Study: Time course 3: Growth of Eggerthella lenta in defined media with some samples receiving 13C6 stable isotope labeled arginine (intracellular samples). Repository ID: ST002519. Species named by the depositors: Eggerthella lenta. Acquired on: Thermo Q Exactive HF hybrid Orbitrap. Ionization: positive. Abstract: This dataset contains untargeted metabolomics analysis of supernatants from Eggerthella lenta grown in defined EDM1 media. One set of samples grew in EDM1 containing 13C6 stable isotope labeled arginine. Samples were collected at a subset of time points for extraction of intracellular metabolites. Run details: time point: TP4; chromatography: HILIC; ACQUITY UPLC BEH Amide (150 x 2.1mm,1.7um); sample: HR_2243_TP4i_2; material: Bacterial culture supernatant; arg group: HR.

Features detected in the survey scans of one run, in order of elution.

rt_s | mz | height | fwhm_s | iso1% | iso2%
71 | 200.996 | 6.3e5 | 10 | - | -
71 | 128.951 | 5.4e5 | 25 | - | -
71 | 299.913 | 5.4e5 | 7 | - | -
71 | 131.930 | 4.6e5 | 10 | - | -
71 | 327.919 | 3.6e5 | 9 | - | -
71 | 405.825 | 3.0e5 | 7 | - | -
71 | 174.953 | 3.0e5 | 9 | - | -
71 | 201.992 | 2.7e5 | 8 | - | -
71 | 378.813 | 2.7e5 | 4 | - | -
71 | 137.988 | 2.6e5 | 15 | - | -
71 | 248.863 | 1.8e5 | 8 | - | -
71 | 366.799 | 1.7e5 | 7 | - | -
71 | 71.971 | 1.7e5 | 9 | - | -
71 | 126.968 | 1.6e5 | 10 | - | -
71 | 390.798 | 1.2e5 | 7 | - | -
71 | 127.980 | 1.2e5 | 6 | - | -
71 | 276.897 | 1.1e5 | 4 | - | -
71 | 75.094 | 1.1e5 | 21 | - | -
71 | 97.973 | 1.1e5 | 5 | - | -
71 | 235.913 | 1.0e5 | 3 | - | -
71 | 71.972 | 1.0e5 | 10 | - | -
71 | 217.098 | 9.8e4 | 8 | - | -
71 | 197.980 | 8.8e4 | 6 | - | -
71 | 201.865 | 7.0e4 | 5 | - | -
71 | 90.507 | 6.6e4 | 4 | - | -
72 | 108.081 | 6.3e5 | 3 | - | -
72 | 464.723 | 4.1e5 | 6 | - | -
72 | 318.887 | 2.7e5 | 8 | - | -
72 | 432.823 | 2.3e5 | 7 | - | -
72 | 330.824 | 2.1e5 | 5 | - | -
72 | 99.013 | 1.6e5 | 5 | - | -
72 | 277.860 | 1.6e5 | 7 | - | -
72 | 651.681 | 1.3e5 | 4 | - | -
72 | 258.886 | 1.3e5 | 6 | - | -
72 | 190.979 | 1.1e5 | 22 | - | -
72 | 539.726 | 9.8e4 | 3 | - | -
72 | 103.123 | 9.4e4 | 5 | - | -
72 | 393.795 | 9.2e4 | 6 | - | -
72 | 247.864 | 8.8e4 | 5 | - | -
73 | 214.149 | 4.1e5 | 6 | - | -
73 | 158.949 | 4.1e5 | 8 | - | -
73 | 160.965 | 4.0e5 | 7 | - | -
73 | 184.540 | 1.8e5 | 4 | - | -
73 | 141.989 | 1.6e5 | 14 | - | -
73 | 117.980 | 1.5e5 | 49 | - | -
73 | 316.797 | 1.5e5 | 8 | - | -
73 | 109.023 | 1.2e5 | 6 | - | -
73 | 176.960 | 9.8e4 | 3 | - | -
73 | 127.968 | 9.7e4 | 22 | - | -
74 | 97.515 | 2.9e5 | 4 | - | -
74 | 163.991 | 2.3e5 | 5 | - | -
74 | 341.924 | 2.0e5 | 45 | - | -
74 | 77.999 | 1.9e5 | 4 | - | -
74 | 143.981 | 1.3e5 | 18 | - | -
74 | 115.979 | 1.2e5 | 9 | - | -
74 | 243.208 | 1.1e5 | 6 | - | -
74 | 454.845 | 1.1e5 | 2 | - | -
74 | 159.077 | 1.1e5 | 30 | - | -
74 | 175.119 | 9.6e4 | 38 | - | -
74 | 89.507 | 7.5e5 | 5 | - | -
74 | 140.107 | 4.8e5 | 4 | - | -
74 | 141.952 | 4.6e5 | 6 | - | -
74 | 214.034 | 4.1e5 | 6 | - | -
74 | 359.947 | 4.0e5 | 3 | - | -
74 | 111.020 | 3.3e5 | 27 | - | -
74 | 400.973 | 3.1e5 | 3 | - | -
74 | 129.959 | 2.9e5 | 17 | - | -
74 | 357.824 | 2.3e5 | 7 | - | -
74 | 407.824 | 2.1e5 | 6 | - | -
74 | 232.027 | 2.1e5 | 4 | - | -
74 | 184.989 | 2.1e5 | 19 | - | -
74 | 505.750 | 1.7e5 | 6 | - | -
74 | 133.927 | 1.6e5 | 10 | - | -
74 | 99.969 | 1.6e5 | 8 | - | -
74 | 336.803 | 1.6e5 | 7 | - | -
74 | 141.928 | 1.5e5 | 16 | - | -
74 | 126.128 | 1.3e5 | 10 | - | -
74 | 113.749 | 1.2e5 | 3 | - | -
74 | 184.181 | 1.2e5 | 11 | - | -
74 | 462.727 | 1.1e5 | 4 | - | -
74 | 337.121 | 1.0e5 | 5 | - | -
74 | 266.259 | 9.2e4 | 8 | - | -
74 | 271.049 | 9.1e4 | 5 | - | -
74 | 363.802 | 8.5e4 | 2 | - | -
74 | 245.866 | 8.1e4 | 5 | - | -
74 | 228.008 | 7.9e4 | 3 | - | -
74 | 82.228 | 7.7e4 | 4 | - | -
74 | 259.895 | 7.7e4 | 2 | - | -
74 | 108.518 | 6.8e4 | 7 | - | -
75 | 141.139 | 6.8e5 | 5 | - | -
75 | 124.112 | 3.9e5 | 9 | - | -
75 | 182.165 | 3.4e5 | 5 | - | -
75 | 136.022 | 7.6e4 | 12 | - | -
75 | 193.170 | 5.5e5 | 5 | - | -
75 | 320.882 | 4.5e5 | 2 | - | -
75 | 152.144 | 2.0e5 | 13 | - | -
75 | 252.046 | 1.4e5 | 9 | - | -
75 | 328.893 | 1.1e5 | 15 | - | -
75 | 313.144 | 9.3e4 | 8 | - | -
75 | 118.943 | 9.1e4 | 31 | - | -
